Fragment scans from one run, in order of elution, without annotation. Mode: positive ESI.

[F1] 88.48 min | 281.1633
#1 132.1382 / 14
#2 149.0227 / 74
#3 150.0260 / 100
#4 151.0275 / 93
#5 281.1599 / 25

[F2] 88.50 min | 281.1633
#1 141.0556 / 1
#2 149.0717 / 7
#3 150.0666 / 16
#4 151.0526 / 19
#5 169.1402 / 2
#6 172.1575 / 2
#7 195.1850 / 1
#8 205.1236 / 23
#9 206.1398 / 42
#10 207.1807 / 100
#11 221.1992 / 2
#12 222.1782 / 3
#13 245.2885 / 6
#14 263.1745 / 14
#15 264.3061 / 5

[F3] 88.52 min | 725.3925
#1 221.0749 / 5
#2 333.2030 / 22
#3 339.9880 / 29
#4 351.3755 / 100
#5 361.2203 / 12
#6 364.3335 / 30
#7 365.3184 / 25
#8 368.4317 / 11
#9 391.3527 / 5
#10 400.4141 / 5
#11 446.3656 / 7
#12 454.4502 / 7
#13 469.5040 / 5
#14 497.3323 / 8
#15 521.4079 / 6
#16 557.0105 / 8
#17 567.4442 / 6
#18 589.7891 / 5
#19 590.4080 / 10
#20 594.8038 / 5
#21 605.8607 / 5
#22 608.7793 / 89
#23 627.5230 / 34
#24 640.0953 / 13
#25 651.4189 / 5
#26 665.4218 / 6
#27 666.5574 / 91
#28 667.5931 / 26
#29 681.7957 / 6
#30 682.7783 / 10
#31 686.9943 / 5
#32 707.3651 / 45
#33 708.2298 / 95
#34 708.8907 / 14
#35 709.6806 / 9
#36 717.0017 / 6

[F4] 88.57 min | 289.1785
#1 87.9992 / 42
#2 105.1044 / 23
#3 136.9340 / 3
#4 153.1101 / 4
#5 171.1548 / 9
#6 192.2268 / 7
#7 200.2030 / 10
#8 204.1806 / 21
#9 204.9660 / 7
#10 207.1988 / 6
#11 207.9145 / 10
#12 209.1887 / 7
#13 213.1862 / 24
#14 217.2145 / 6
#15 229.2142 / 100
#16 230.0856 / 19
#17 231.9115 / 4
#18 233.2808 / 4
#19 243.1801 / 12
#20 247.0255 / 4
#21 262.1361 / 3
#22 271.1869 / 76
#23 272.1683 / 26
#24 287.1039 / 15

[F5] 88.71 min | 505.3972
#1 133.1518 / 11
#2 193.0005 / 18
#3 202.0748 / 19
#4 204.2257 / 8
#5 209.2080 / 13
#6 211.0429 / 18
#7 305.2144 / 9
#8 317.3917 / 24
#9 343.0727 / 18
#10 354.7827 / 10
#11 356.3302 / 10
#12 363.1294 / 16
#13 372.2104 / 15
#14 399.1624 / 10
#15 407.2438 / 11
#16 415.4215 / 24
#17 416.2731 / 27
#18 418.2182 / 16
#19 419.8917 / 29
#20 420.7580 / 42
#21 423.2588 / 19
#22 429.5049 / 15
#23 432.2441 / 10
#24 442.2015 / 14
#25 444.2186 / 16
#26 444.9929 / 22
#27 449.4994 / 12
#28 451.6671 / 10
#29 458.9323 / 9
#30 463.9081 / 11
#31 477.7557 / 11
#32 487.3364 / 90
#33 488.1712 / 47
#34 489.0135 / 10
#35 496.2036 / 28
#36 497.1346 / 100

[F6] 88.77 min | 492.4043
#1 179.8500 / 9
#2 223.2260 / 12
#3 238.2150 / 13
#4 239.2457 / 14
#5 269.2237 / 13
#6 270.3026 / 33
#7 271.3193 / 21
#8 277.3093 / 9
#9 295.0577 / 8
#10 307.1534 / 13
#11 316.1248 / 11
#12 320.3421 / 17
#13 334.3491 / 21
#14 366.3805 / 12
#15 375.1359 / 11
#16 403.2377 / 7
#17 404.4677 / 12
#18 405.4176 / 14
#19 426.4341 / 12
#20 430.1008 / 11
#21 432.4286 / 13
#22 433.4193 / 55
#23 435.2685 / 23
#24 436.2703 / 17
#25 447.3687 / 80
#26 451.9442 / 12
#27 454.4105 / 8
#28 457.1893 / 25
#29 465.3285 / 9
#30 473.7510 / 11
#31 474.3548 / 100
#32 475.2202 / 84
#33 476.4443 / 9
#34 477.9252 / 12
#35 483.5414 / 48
#36 484.2831 / 29

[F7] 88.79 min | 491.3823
#1 205.9451 / 5
#2 211.1866 / 13
#3 227.2350 / 8
#4 270.3218 / 55
#5 279.3070 / 15
#6 290.7622 / 6
#7 293.1836 / 5
#8 299.1211 / 9
#9 314.7798 / 5
#10 323.2192 / 9
#11 331.2874 / 16
#12 333.2171 / 8
#13 337.2429 / 11
#14 347.8938 / 7
#15 349.1362 / 11
#16 351.2859 / 24
#17 355.7920 / 11
#18 366.4358 / 19
#19 372.1356 / 8
#20 379.2591 / 12
#21 405.0848 / 6
#22 407.0667 / 8
#23 409.2363 / 11
#24 415.3312 / 15
#25 417.2788 / 11
#26 431.4856 / 12
#27 432.3066 / 19
#28 434.1945 / 26
#29 435.4262 / 20
#30 446.3612 / 11
#31 455.7952 / 7
#32 473.5146 / 100
#33 474.5519 / 19
#34 478.0377 / 6
#35 481.9627 / 20
#36 483.4875 / 12

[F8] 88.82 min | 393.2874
#1 109.1266 / 5
#2 113.1409 / 39
#3 114.1126 / 21
#4 148.9839 / 97
#5 149.9862 / 60
#6 151.1059 / 26
#7 153.1654 / 4
#8 163.0574 / 5
#9 167.0339 / 23
#10 168.0980 / 14
#11 169.0286 / 14
#12 193.1320 / 5
#13 208.1994 / 6
#14 227.1062 / 8
#15 239.1102 / 13
#16 263.0180 / 27
#17 280.1491 / 79
#18 281.2141 / 93
#19 288.8989 / 6
#20 290.0376 / 5
#21 295.2906 / 6
#22 303.2390 / 7
#23 307.3734 / 4
#24 308.9617 / 19
#25 316.1922 / 4
#26 317.2305 / 8
#27 333.3732 / 6
#28 334.2076 / 10
#29 336.0424 / 5
#30 339.3399 / 6
#31 349.1702 / 12
#32 356.1816 / 4
#33 363.3791 / 7
#34 375.3688 / 77
#35 376.3065 / 100
#36 383.8844 / 7

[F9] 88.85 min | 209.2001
#1 149.0521 / 94
#2 167.0310 / 57
#3 168.0357 / 3
#4 191.0286 / 100

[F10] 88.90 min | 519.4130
#1 135.0730 / 9
#2 151.1892 / 10
#3 235.2930 / 15
#4 250.9450 / 10
#5 252.2332 / 11
#6 263.1857 / 15
#7 265.3289 / 5
#8 271.1144 / 8
#9 280.3298 / 8
#10 290.7914 / 10
#11 292.1903 / 10
#12 295.1683 / 8
#13 313.1987 / 8
#14 329.2598 / 6
#15 334.2877 / 7
#16 337.1487 / 13
#17 343.0253 / 8
#18 365.4176 / 8
#19 371.4497 / 11
#20 374.1403 / 8
#21 383.2505 / 12
#22 399.4372 / 21
#23 401.3141 / 7
#24 405.4914 / 6
#25 407.2435 / 19
#26 429.4290 / 9
#27 434.3545 / 19
#28 435.3686 / 22
#29 445.3385 / 7
#30 449.4336 / 14
#31 459.1837 / 14
#32 460.3122 / 30
#33 461.3192 / 14
#34 478.4211 / 8
#35 501.5221 / 100
#36 511.5029 / 37

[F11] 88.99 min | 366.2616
#1 93.0794 / 23
#2 106.9860 / 28
#3 197.0586 / 100
#4 208.1407 / 31
#5 246.0540 / 25
#6 250.0625 / 22
#7 278.2097 / 25

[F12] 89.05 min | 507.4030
#1 162.9700 / 57
#2 191.1058 / 100
#3 196.7707 / 53
#4 212.8045 / 48
#5 285.8120 / 51
#6 422.8541 / 55

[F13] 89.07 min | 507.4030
#1 108.1091 / 10
#2 160.0069 / 9
#3 168.1261 / 27
#4 253.1673 / 22
#5 255.0380 / 10
#6 262.2193 / 10
#7 271.1834 / 10
#8 303.1798 / 12
#9 317.2882 / 10
#10 358.1819 / 8
#11 371.3104 / 34
#12 377.4263 / 26
#13 379.4309 / 23
#14 388.8569 / 10
#15 393.2581 / 9
#16 393.9679 / 14
#17 395.1216 / 43
#18 396.0303 / 10
#19 415.1140 / 16
#20 419.2115 / 13
#21 419.9594 / 13
#22 421.3387 / 15
#23 422.3772 / 36
#24 423.1414 / 10
#25 433.1836 / 40
#26 447.2602 / 36
#27 448.2583 / 28
#28 449.4565 / 23
#29 450.4371 / 37
#30 458.8603 / 11
#31 461.4207 / 18
#32 465.2902 / 24
#33 477.3631 / 23
#34 489.5718 / 100
#35 490.5217 / 19
#36 498.8979 / 26

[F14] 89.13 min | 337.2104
#1 82.9591 / 7
#2 106.0965 / 4
#3 137.1674 / 5
#4 139.1564 / 19
#5 163.0917 / 7
#6 174.2120 / 11
#7 177.1720 / 35
#8 200.9979 / 16
#9 207.1523 / 35
#10 235.2561 / 34
#11 237.1545 / 10
#12 249.2421 / 22
#13 259.2609 / 6
#14 276.0758 / 9
#15 277.1909 / 38
#16 279.3148 / 7
#17 280.3132 / 19
#18 292.1479 / 8
#19 293.0676 / 6
#20 295.3458 / 9
#21 296.2398 / 9
#22 302.0994 / 24
#23 309.1213 / 10
#24 319.2766 / 100
#25 320.2539 / 87
#26 321.2307 / 17

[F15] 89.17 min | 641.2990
#1 255.8489 / 4
#2 263.2096 / 2
#3 267.2508 / 49
#4 324.1260 / 2
#5 328.3773 / 2
#6 340.1079 / 23
#7 349.1409 / 2
#8 370.3021 / 3
#9 377.4277 / 1
#10 384.8797 / 2
#11 394.6509 / 1
#12 396.9933 / 2
#13 451.4753 / 3
#14 467.3240 / 2
#15 471.3107 / 3
#16 483.8249 / 2
#17 485.4850 / 2
#18 509.5060 / 2
#19 511.2373 / 2
#20 513.5567 / 1
#21 514.3945 / 2
#22 521.2842 / 2
#23 524.6525 / 3
#24 537.4531 / 2
#25 541.5486 / 2
#26 556.2486 / 1
#27 578.8759 / 2
#28 583.4078 / 5
#29 587.4625 / 2
#30 588.4654 / 2
#31 606.2550 / 3
#32 607.7403 / 1
#33 610.4616 / 2
#34 622.0396 / 3
#35 623.1205 / 15
#36 624.3672 / 100

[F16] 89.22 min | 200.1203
#1 58.9474 / 9
#2 86.0735 / 40
#3 95.1080 / 11
#4 100.0987 / 8
#5 103.0864 / 10
#6 115.0901 / 43
#7 116.0833 / 14
#8 122.9310 / 6
#9 124.1264 / 8
#10 126.1126 / 6
#11 137.1646 / 3
#12 139.8528 / 27
#13 143.0871 / 6
#14 154.1662 / 80
#15 155.1140 / 20
#16 158.9728 / 41
#17 164.0331 / 6
#18 165.1691 / 9
#19 182.1683 / 96
#20 183.1065 / 100

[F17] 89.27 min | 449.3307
#1 101.1300 / 3
#2 113.1024 / 1
#3 141.0934 / 100
#4 149.1551 / 2
#5 150.1427 / 6
#6 151.0872 / 1
#7 167.1734 / 1
#8 231.0056 / 2
#9 289.0769 / 43
#10 290.1961 / 99
#11 291.2317 / 87
#12 294.2646 / 3
#13 299.2645 / 3
#14 307.0990 / 2
#15 308.1956 / 30
#16 309.2031 / 33
#17 310.1848 / 1
#18 335.0242 / 2
#19 336.3167 / 2
#20 350.2675 / 1
#21 361.1964 / 1
#22 363.9937 / 1
#23 365.1159 / 8
#24 366.9942 / 2
#25 369.4245 / 2
#26 371.3891 / 6
#27 373.3798 / 1
#28 389.2277 / 6
#29 390.3673 / 3
#30 392.9271 / 1
#31 405.2806 / 1
#32 413.4368 / 1
#33 422.4374 / 3
#34 431.4305 / 20
#35 432.3280 / 4
#36 441.5157 / 1

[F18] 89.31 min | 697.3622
#1 179.0898 / 2
#2 245.2551 / 2
#3 295.1621 / 4
#4 305.3688 / 12
#5 311.3370 / 10
#6 317.1256 / 2
#7 322.0034 / 2
#8 323.3915 / 100
#9 333.2525 / 4
#10 340.0172 / 34
#11 340.9598 / 3
#12 350.2525 / 3
#13 392.4522 / 2
#14 417.4401 / 3
#15 460.4932 / 4
#16 471.3531 / 2
#17 475.2903 / 2
#18 540.4187 / 4
#19 552.7003 / 5
#20 570.4025 / 2
#21 573.5359 / 7
#22 580.6858 / 11
#23 583.5907 / 3
#24 599.6388 / 4
#25 611.2277 / 2
#26 611.9286 / 4
#27 637.6000 / 3
#28 638.3615 / 6
#29 639.5046 / 4
#30 653.2296 / 3
#31 654.8083 / 4
#32 660.6967 / 3
#33 667.4862 / 3
#34 678.6016 / 19
#35 679.8769 / 44
#36 680.4923 / 100

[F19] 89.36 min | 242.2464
#1 123.0778 / 5
#2 136.1207 / 4
#3 139.9139 / 2
#4 143.1640 / 100
#5 156.1851 / 32
#6 161.1423 / 8
#7 165.0059 / 5
#8 168.1633 / 10
#9 171.0291 / 4
#10 181.0900 / 7
#11 182.0337 / 91
#12 182.9814 / 47
#13 186.0074 / 5
#14 189.2086 / 2
#15 225.9478 / 3

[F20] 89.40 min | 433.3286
#1 85.0959 / 47
#2 99.1250 / 15
#3 125.9389 / 1
#4 127.1031 / 71
#5 141.0995 / 80
#6 149.0478 / 20
#7 154.0704 / 5
#8 167.0420 / 3
#9 275.0450 / 100
#10 289.1064 / 87
#11 293.1040 / 27
#12 307.2035 / 18
#13 321.0078 / 6
#14 322.2918 / 1
#15 323.0050 / 4
#16 324.0281 / 2
#17 334.1808 / 1
#18 351.3678 / 1
#19 370.2935 / 1
#20 374.2531 / 1
#21 375.3016 / 1
#22 377.4060 / 2
#23 391.3275 / 1
#24 415.4536 / 4
#25 416.3263 / 4
#26 424.8407 / 4

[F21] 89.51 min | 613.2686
#1 195.0997 / 3
#2 236.2663 / 3
#3 239.2682 / 33
#4 262.1612 / 3
#5 264.3171 / 3
#6 280.1428 / 2
#7 283.2516 / 4
#8 301.7803 / 3
#9 340.0827 / 16
#10 341.2336 / 3
#11 355.2448 / 6
#12 356.2260 / 4
#13 357.2292 / 10
#14 358.2285 / 9
#15 400.1913 / 5
#16 404.0095 / 2
#17 408.4624 / 3
#18 424.2436 / 2
#19 439.4987 / 2
#20 445.9216 / 5
#21 465.4827 / 4
#22 470.1606 / 6
#23 471.4063 / 3
#24 501.4875 / 3
#25 506.0928 / 2
#26 528.3350 / 10
#27 529.2684 / 2
#28 553.4152 / 7
#29 555.2389 / 5
#30 578.6833 / 5
#31 581.5400 / 3
#32 593.2695 / 3
#33 594.9265 / 8
#34 596.1835 / 100
#35 596.8575 / 9
#36 601.1754 / 3

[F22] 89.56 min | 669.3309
#1 153.1586 / 1
#2 283.2403 / 5
#3 295.2978 / 100
#4 311.3432 / 12
#5 312.3904 / 3
#6 321.3056 / 1
#7 340.1520 / 30
#8 365.2353 / 1
#9 366.3813 / 3
#10 373.2987 / 1
#11 389.4283 / 1
#12 436.3009 / 2
#13 437.7816 / 1
#14 465.3641 / 2
#15 477.5002 / 1
#16 479.4054 / 1
#17 494.3879 / 1
#18 501.3827 / 2
#19 509.2009 / 2
#20 524.6763 / 4
#21 551.4835 / 2
#22 552.6952 / 14
#23 557.4584 / 1
#24 584.4690 / 1
#25 585.6420 / 2
#26 592.5370 / 1
#27 595.4353 / 1
#28 609.6880 / 5
#29 610.6167 / 1
#30 612.6111 / 1
#31 623.6602 / 1
#32 633.4898 / 3
#33 648.4246 / 1
#34 651.0988 / 13
#35 652.2737 / 96
#36 653.2231 / 2

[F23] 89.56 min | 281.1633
#1 144.0842 / 19
#2 149.0226 / 62
#3 150.0259 / 100
#4 151.0278 / 96
#5 207.8659 / 18
#6 210.0668 / 18
#7 245.1530 / 17

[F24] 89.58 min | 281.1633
#1 105.0834 / 1
#2 149.0905 / 10
#3 150.0185 / 12
#4 151.0237 / 10
#5 163.0082 / 4
#6 175.1376 / 1
#7 182.0206 / 2
#8 197.0923 / 1
#9 205.0957 / 28
#10 206.1019 / 51
#11 207.0629 / 100
#12 221.0655 / 2
#13 223.1223 / 2
#14 239.1968 / 1
#15 245.0901 / 3
#16 263.2821 / 16
#17 264.3233 / 11

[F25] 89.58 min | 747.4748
#1 91.0320 / 6
#2 93.8801 / 7
#3 108.9711 / 5
#4 108.9752 / 5
#5 184.0725 / 100
#6 185.0746 / 14
#7 186.9811 / 7
#8 246.0426 / 7
#9 330.7185 / 7
#10 469.3251 / 19
#11 672.2322 / 8

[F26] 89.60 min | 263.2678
#1 107.9531 / 2
#2 132.1378 / 100
#3 186.0027 / 2
#4 205.2049 / 2
#5 215.9868 / 2
#6 223.8802 / 2
#7 241.7487 / 2
#8 245.2249 / 5
#9 247.2703 / 2

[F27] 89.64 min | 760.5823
#1 184.0620 / 100
#2 239.2630 / 2
#3 248.1001 / 1
#4 269.2424 / 2
#5 281.1252 / 2
#6 299.1713 / 2
#7 358.2044 / 1
#8 368.4338 / 1
#9 373.3524 / 1
#10 423.3361 / 2
#11 429.1964 / 1
#12 431.1934 / 1
#13 444.4769 / 1
#14 450.4471 / 1
#15 492.8273 / 1
#16 503.2286 / 2
#17 504.3476 / 3
#18 505.0928 / 4
#19 533.1579 / 1
#20 535.3231 / 3
#21 540.3386 / 2
#22 548.4359 / 1
#23 575.4726 / 2
#24 599.3633 / 2
#25 606.7449 / 3
#26 609.3392 / 1
#27 616.3470 / 1
#28 617.1045 / 1
#29 619.5950 / 4
#30 661.8529 / 2
#31 672.4601 / 3
#32 677.3718 / 1
#33 700.6843 / 4
#34 702.5618 / 2
#35 718.7903 / 2
#36 743.5609 / 10

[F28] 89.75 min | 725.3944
#1 328.2816 / 5
#2 337.2915 / 3
#3 340.0308 / 18
#4 350.6747 / 10
#5 353.3331 / 3
#6 364.3645 / 22
#7 365.2996 / 15
#8 368.3650 / 4
#9 377.9164 / 3
#10 387.3386 / 4
#11 407.1314 / 3
#12 441.0988 / 6
#13 454.0894 / 3
#14 496.4274 / 3
#15 531.5858 / 3
#16 538.6760 / 3
#17 583.1428 / 4
#18 594.7030 / 4
#19 597.0901 / 7
#20 608.6912 / 100
#21 615.5305 / 3
#22 623.3429 / 3
#23 627.6940 / 26
#24 628.7552 / 4
#25 637.1964 / 7
#26 638.3278 / 5
#27 640.0837 / 6
#28 665.5036 / 20
#29 666.6288 / 68
#30 667.4736 / 26
#31 668.5067 / 4
#32 691.0659 / 6
#33 695.4325 / 5
#34 706.9312 / 22
#35 708.0914 / 71
#36 717.0703 / 3

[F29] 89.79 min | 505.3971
#1 174.1842 / 11
#2 195.0929 / 5
#3 207.0277 / 5
#4 239.0893 / 10
#5 241.1661 / 29
#6 253.1288 / 10
#7 295.2461 / 19
#8 309.1997 / 27
#9 310.2006 / 11
#10 321.3466 / 12
#11 333.1985 / 8
#12 335.1714 / 7
#13 340.2774 / 13
#14 351.7320 / 15
#15 369.2652 / 10
#16 372.1770 / 14
#17 388.0872 / 11
#18 398.2988 / 4
#19 404.1086 / 7
#20 405.2450 / 8
#21 406.2595 / 5
#22 420.7736 / 27
#23 444.8532 / 23
#24 445.5324 / 21
#25 446.1729 / 6
#26 447.1741 / 37
#27 447.8326 / 17
#28 448.4733 / 14
#29 461.3981 / 11
#30 463.3623 / 5
#31 469.7722 / 7
#32 475.1502 / 10
#33 478.4343 / 19
#34 487.4084 / 74
#35 488.3911 / 100
#36 497.0141 / 42

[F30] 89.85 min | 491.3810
#1 166.0709 / 12
#2 179.1631 / 12
#3 195.1773 / 15
#4 205.9474 / 15
#5 221.1615 / 16
#6 224.1854 / 17
#7 270.2436 / 53
#8 292.2152 / 22
#9 295.2387 / 11
#10 305.2824 / 13
#11 307.2376 / 14
#12 327.1690 / 23
#13 339.2897 / 12
#14 351.2665 / 32
#15 382.3427 / 11
#16 391.0191 / 51
#17 392.4583 / 16
#18 393.7300 / 10
#19 396.4284 / 20
#20 399.6685 / 21
#21 400.4199 / 29
#22 403.4556 / 72
#23 407.3661 / 46
#24 417.2084 / 18
#25 419.4648 / 19
#26 431.5245 / 49
#27 432.4951 / 10
#28 433.4645 / 80
#29 435.4889 / 54
#30 455.3486 / 50
#31 459.2607 / 12
#32 464.5561 / 45
#33 469.2136 / 13
#34 473.5034 / 100
#35 474.2241 / 88
#36 483.1586 / 34

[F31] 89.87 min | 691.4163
#1 193.1694 / 1
#2 223.2830 / 1
#3 301.2291 / 28
#4 350.9330 / 2
#5 392.4148 / 1
#6 411.4635 / 1
#7 413.3173 / 100
#8 436.1943 / 2
#9 443.1730 / 1
#10 467.5022 / 1
#11 475.3848 / 2
#12 476.4958 / 1
#13 488.5305 / 1
#14 545.2299 / 2
#15 550.5927 / 1
#16 557.5150 / 1
#17 606.2885 / 4
#18 631.5975 / 2
#19 632.5733 / 2
#20 633.5774 / 2
#21 644.5034 / 1
#22 673.9959 / 6
#23 674.8899 / 2

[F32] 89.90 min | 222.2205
#1 121.1002 / 9
#2 128.0267 / 14
#3 137.9587 / 4
#4 161.1149 / 6
#5 162.0199 / 20
#6 165.1761 / 18
#7 177.0524 / 7
#8 177.8947 / 6
#9 181.0546 / 100
#10 182.0083 / 49
#11 205.1916 / 10
#12 209.1196 / 14
#13 213.7710 / 23

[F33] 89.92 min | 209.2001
#1 139.1387 / 10
#2 149.0386 / 100
#3 153.1787 / 1
#4 167.0237 / 54
#5 168.1693 / 1
#6 182.1133 / 12
#7 190.9932 / 76
#8 191.7830 / 2
#9 206.1353 / 1

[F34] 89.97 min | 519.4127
#1 147.1668 / 22
#2 165.1849 / 29
#3 179.0422 / 20
#4 185.1587 / 32
#5 208.2091 / 38
#6 232.1115 / 41
#7 245.2867 / 14
#8 255.2507 / 18
#9 257.3247 / 47
#10 289.1313 / 17
#11 290.3393 / 21
#12 294.3498 / 69
#13 311.3322 / 18
#14 333.3671 / 30
#15 359.3194 / 45
#16 374.3520 / 30
#17 386.2515 / 16
#18 388.2865 / 22
#19 402.1803 / 40
#20 407.2196 / 20
#21 431.2815 / 23
#22 432.5195 / 22
#23 433.7355 / 46
#24 434.4864 / 41
#25 456.1505 / 32
#26 459.4056 / 96
#27 461.1454 / 100
#28 462.1894 / 35
#29 463.5293 / 45
#30 475.5746 / 29
#31 477.1396 / 29
#32 483.4116 / 54
#33 502.8038 / 61
#34 503.4323 / 40
#35 505.5156 / 21
#36 511.0450 / 75

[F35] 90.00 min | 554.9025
#1 170.0930 / 2
#2 195.2323 / 2
#3 249.9411 / 2
#4 252.8537 / 2
#5 270.2571 / 3
#6 271.2645 / 2
#7 281.0671 / 2
#8 314.2740 / 5
#9 324.2766 / 2
#10 327.2517 / 2
#11 329.3090 / 2
#12 352.1188 / 2
#13 355.0476 / 3
#14 371.2411 / 2
#15 373.2126 / 2
#16 382.9109 / 4
#17 405.2114 / 2
#18 429.1526 / 4
#19 439.2305 / 2
#20 441.3255 / 2
#21 455.5292 / 2
#22 459.3420 / 2
#23 467.2567 / 5
#24 469.3394 / 9
#25 470.3418 / 25
#26 477.2412 / 2
#27 495.1979 / 8
#28 496.5505 / 5
#29 497.3587 / 6
#30 511.2838 / 2
#31 524.5371 / 2
#32 530.8882 / 2
#33 536.5811 / 21
#34 537.7388 / 100
#35 538.3547 / 8
#36 538.9958 / 2

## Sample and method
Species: Homo sapiens
Mass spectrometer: LTQ Orbitrap Velos
Preparation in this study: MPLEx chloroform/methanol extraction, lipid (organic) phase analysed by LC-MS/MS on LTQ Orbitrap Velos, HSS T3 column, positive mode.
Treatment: mock infection
Method: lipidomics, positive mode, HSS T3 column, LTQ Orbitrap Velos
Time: 12 h
Extract: MPLEx chloroform phase (lipids)
Material: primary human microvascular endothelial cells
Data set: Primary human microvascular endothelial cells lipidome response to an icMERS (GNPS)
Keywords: omics, lipidomics, MERS-CoV
